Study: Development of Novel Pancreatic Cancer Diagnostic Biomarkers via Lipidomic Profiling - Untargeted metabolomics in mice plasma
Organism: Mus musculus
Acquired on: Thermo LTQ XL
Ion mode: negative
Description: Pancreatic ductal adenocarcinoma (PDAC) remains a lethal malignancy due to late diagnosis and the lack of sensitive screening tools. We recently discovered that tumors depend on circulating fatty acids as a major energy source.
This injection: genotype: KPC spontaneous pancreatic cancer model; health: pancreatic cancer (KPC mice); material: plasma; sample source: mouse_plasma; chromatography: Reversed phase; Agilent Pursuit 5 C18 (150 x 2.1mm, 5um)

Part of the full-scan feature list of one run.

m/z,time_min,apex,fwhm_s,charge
127.0,12.44,3.2e4,34,-
613.5,12.44,3.0e4,12,-
138.0,12.44,2.8e4,21,-
145.9,12.47,2.9e4,14,-
299.3,12.51,2.8e4,12,-
115.3,12.72,4.2e4,82,-
695.6,12.77,9.8e4,14,-
684.6,12.77,6.3e4,14,-
694.6,12.86,2.3e5,14,-
187.0,13.03,2.1e4,8,-
187.0,13.19,1.8e4,8,-
313.3,13.52,2.9e4,78,-
229.2,13.52,2.6e4,56,-
257.2,13.53,3.1e4,244,-
141.0,13.53,2.7e4,76,-
327.3,13.53,2.6e4,23,-
115.3,13.53,2.4e4,5,-
115.3,13.75,2.8e4,16,-
327.3,13.88,2.2e4,5,-
229.2,13.92,2.4e4,13,-
627.6,14.24,1.3e5,14,1
299.3,14.24,3.3e4,162,-
173.1,14.24,3.2e4,38,-
285.2,14.24,3.1e4,247,-
115.3,14.53,2.8e4,10,-
313.3,14.58,2.4e4,16,-
187.0,14.74,1.9e4,11,-
115.3,14.75,3.0e4,11,-
229.2,14.75,2.9e4,172,-
271.2,14.75,2.7e4,144,-
313.3,14.75,2.6e4,5,-
313.3,14.99,2.4e4,14,-
115.3,15.06,3.1e4,18,-
243.0,15.45,3.1e4,142,-
115.3,15.45,2.8e4,9,-
313.3,15.45,2.4e4,11,-
115.3,15.72,3.2e4,21,-
243.2,15.80,2.6e4,42,-
271.2,15.80,2.5e4,29,-
271.2,16.12,2.3e4,19,-
115.3,16.18,2.3e4,20,-
271.2,16.49,2.3e4,11,-
299.3,16.51,2.9e4,74,-
115.3,16.52,3.0e4,7,-
145.9,16.52,2.4e4,3,-
271.2,16.85,3.0e4,18,-
115.3,16.85,2.6e4,11,-
243.2,16.89,2.3e4,21,-
139.0,17.08,1.1e5,34,-
115.3,17.08,3.0e4,8,-
97.0,17.14,3.6e4,29,-
219.0,17.29,3.3e4,17,-
238.9,17.46,8.4e4,49,-
306.9,17.46,7.5e4,34,-
130.0,17.46,5.6e4,19,-
159.0,17.46,4.6e4,17,-
452.9,17.51,1.1e5,13,-
159.0,17.51,1.1e5,6,-
113.0,17.56,2.0e6,16,-
249.0,17.56,1.1e6,14,-
316.9,17.56,7.0e5,14,-
181.0,17.56,5.8e5,15,-
155.0,17.56,3.5e5,13,-
384.9,17.56,2.8e5,14,-
129.0,17.56,1.3e5,14,-
242.9,17.62,4.3e5,19,-
159.0,17.62,3.6e5,7,-
227.0,17.62,2.3e5,14,-
310.9,17.62,1.8e5,13,-
378.9,17.62,1.3e5,13,-
295.0,17.62,1.1e5,12,-
269.0,17.65,6.2e4,4,-
175.0,17.69,1.3e6,18,-
159.0,17.69,4.1e5,4,1
262.9,17.72,9.0e4,8,-
288.9,17.73,2.0e5,7,-
131.0,17.73,5.3e4,3,-
304.9,17.75,2.8e5,8,-
161.0,17.75,2.3e5,13,-
189.0,17.75,2.2e5,14,-
147.0,17.75,6.2e4,8,-
164.9,17.76,1.1e5,17,-
139.0,17.76,5.9e4,40,-
130.0,17.86,3.6e4,61,-
147.0,17.94,2.7e4,17,-
147.0,18.32,2.9e4,16,-
238.9,18.63,4.2e4,94,-
378.9,18.80,3.3e4,13,-
219.0,18.88,3.4e4,17,-
254.9,18.88,3.1e4,32,-
130.0,19.08,2.5e4,14,-
254.9,19.27,2.7e4,15,-
130.0,19.40,2.6e4,17,-
219.0,19.47,2.9e4,34,-
184.9,19.81,3.1e4,8,-
